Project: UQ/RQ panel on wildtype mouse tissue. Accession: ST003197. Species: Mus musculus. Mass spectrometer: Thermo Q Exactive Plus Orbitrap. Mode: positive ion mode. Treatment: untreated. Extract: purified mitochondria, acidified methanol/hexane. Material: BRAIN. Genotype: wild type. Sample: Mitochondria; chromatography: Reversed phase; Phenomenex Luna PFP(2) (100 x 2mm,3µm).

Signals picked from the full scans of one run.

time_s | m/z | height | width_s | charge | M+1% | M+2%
33 | 655.142 | 4.3e4 | 1 | - | - | -
33 | 667.150 | 4.1e4 | 2 | - | - | -
33 | 671.217 | 3.3e4 | 1 | - | - | -
33 | 695.239 | 2.8e4 | 1 | - | - | -
33 | 932.346 | 1.1e5 | 1 | 1 | 49 | 17
33 | 868.312 | 2.9e4 | 1 | - | - | -
33 | 716.261 | 7.1e4 | 1 | 1 | 32 | -
33 | 708.255 | 4.6e4 | 1 | 1 | 18 | -
33 | 788.316 | 4.5e4 | 1 | - | - | -
33 | 698.266 | 3.7e4 | 3 | - | - | -
33 | 622.245 | 3.5e4 | 3 | - | - | -
33 | 730.285 | 3.3e4 | 1 | - | - | -
33 | 802.321 | 3.3e4 | 1 | - | - | -
33 | 834.239 | 2.9e4 | 1 | - | - | -
33 | 627.165 | 2.8e4 | 2 | - | - | -
33 | 626.253 | 8.8e4 | 2 | 1 | 24 | -
33 | 728.253 | 4.9e4 | 1 | - | - | -
34 | 636.255 | 5.3e4 | 3 | - | - | -
34 | 612.118 | 4.0e4 | 2 | - | - | -
34 | 931.529 | 2.9e4 | 2 | - | - | -
34 | 641.190 | 3.9e4 | 3 | - | - | -
34 | 856.516 | 2.9e4 | 2 | - | - | -
34 | 667.163 | 2.9e4 | 2 | - | - | -
34 | 605.210 | 2.7e4 | 6 | - | - | -
35 | 833.247 | 3.8e4 | 13 | - | - | -
35 | 882.444 | 4.4e4 | 5 | - | - | -
35 | 866.455 | 7.0e4 | 7 | - | - | -
35 | 858.460 | 5.6e4 | 6 | - | - | -
35 | 600.250 | 3.7e4 | 6 | - | - | -
35 | 931.518 | 3.7e4 | 3 | - | - | -
36 | 926.522 | 3.5e4 | 3 | - | - | -
36 | 941.479 | 6.0e4 | 8 | - | - | -
36 | 933.538 | 4.8e4 | 4 | 1 | 53 | -
36 | 834.503 | 8.0e4 | 1 | 1 | 52 | -
36 | 925.510 | 7.0e4 | 7 | - | - | -
36 | 840.563 | 3.3e4 | 2 | - | - | -
36 | 850.490 | 3.4e4 | 4 | - | - | -
36 | 926.534 | 3.6e4 | 3 | - | - | -
36 | 881.508 | 2.8e4 | 4 | - | - | -
37 | 664.342 | 3.0e4 | 4 | - | - | -
37 | 867.454 | 3.8e4 | 6 | - | - | -
37 | 688.345 | 9.6e4 | 4 | 1 | 43 | 13
37 | 952.539 | 8.2e4 | 3 | 1 | 52 | -
37 | 856.517 | 5.9e4 | 6 | 1 | 54 | -
37 | 612.183 | 3.1e4 | 2 | - | - | -
37 | 838.533 | 1.2e5 | 8 | - | - | -
37 | 800.536 | 5.0e4 | 4 | 1 | 33 | -
37 | 846.469 | 4.0e4 | 6 | - | - | -
37 | 957.485 | 3.6e4 | 2 | - | - | -
37 | 868.469 | 7.7e4 | 7 | 1 | 60 | 21
37 | 828.548 | 3.8e4 | 3 | - | - | -
37 | 863.574 | 2.8e4 | 5 | - | - | -
37 | 852.503 | 6.1e4 | 7 | - | - | -
37 | 942.480 | 3.8e4 | 4 | - | - | -
37 | 877.546 | 3.6e4 | 3 | 1 | 50 | -
37 | 835.517 | 2.8e4 | 1 | - | - | -
38 | 831.477 | 4.3e4 | 1 | - | - | -
38 | 903.589 | 3.6e4 | 5 | - | - | -
38 | 943.495 | 3.0e4 | 4 | - | - | -
38 | 886.563 | 3.7e4 | 4 | - | - | -
38 | 892.483 | 3.6e4 | 4 | - | - | -
38 | 891.612 | 2.8e4 | 3 | - | - | -
38 | 768.776 | 8.1e4 | 2 | - | - | -
38 | 776.784 | 5.3e4 | 2 | - | - | -
38 | 792.795 | 5.1e4 | 2 | - | - | -
38 | 850.474 | 3.6e4 | 1 | - | - | -
38 | 927.540 | 2.8e4 | 3 | - | - | -
38 | 759.554 | 8.5e4 | 1 | - | - | -
38 | 822.472 | 4.7e4 | 5 | 1 | 64 | 48
38 | 840.554 | 4.5e4 | 3 | 1 | 45 | -
38 | 831.492 | 4.4e4 | 3 | - | - | -
38 | 751.546 | 1.1e5 | 7 | - | - | -
38 | 929.600 | 8.8e4 | 7 | 1 | 49 | -
38 | 768.844 | 8.6e4 | 7 | 1 | 48 | -
38 | 876.543 | 6.7e4 | 4 | - | - | -
38 | 776.856 | 5.3e4 | 10 | - | - | -
38 | 792.857 | 5.2e4 | 6 | - | - | -
38 | 777.677 | 3.2e4 | 3 | 1 | 42 | -
38 | 768.927 | 3.0e4 | 5 | - | - | -
38 | 834.238 | 3.0e4 | 5 | - | - | -
38 | 775.545 | 5.8e4 | 6 | - | - | -
38 | 802.685 | 3.4e4 | 3 | - | - | -
38 | 601.515 | 2.7e4 | 8 | - | - | -
38 | 765.524 | 3.6e4 | 2 | - | - | -
38 | 952.554 | 3.2e4 | 1 | - | - | -
39 | 748.513 | 1.2e5 | 4 | 1 | 67 | -
39 | 830.499 | 8.4e4 | 3 | - | - | -
39 | 764.509 | 5.5e4 | 4 | - | - | -
39 | 860.524 | 5.3e4 | 5 | 1 | 53 | -
39 | 802.563 | 3.1e4 | 4 | - | - | -
39 | 768.263 | 7.7e4 | 48 | - | - | -
39 | 792.249 | 4.6e4 | 29 | - | - | -
39 | 792.309 | 3.3e4 | 3 | - | - | -
39 | 847.483 | 2.7e4 | 5 | - | - | -
39 | 725.528 | 3.7e4 | 6 | - | - | -
39 | 785.584 | 3.6e4 | 3 | - | - | -
39 | 942.465 | 2.8e4 | 1 | - | - | -
39 | 834.591 | 1.1e5 | 3 | 1 | 38 | -
39 | 850.487 | 2.9e4 | 3 | - | - | -
39 | 886.565 | 3.7e4 | 2 | - | - | -
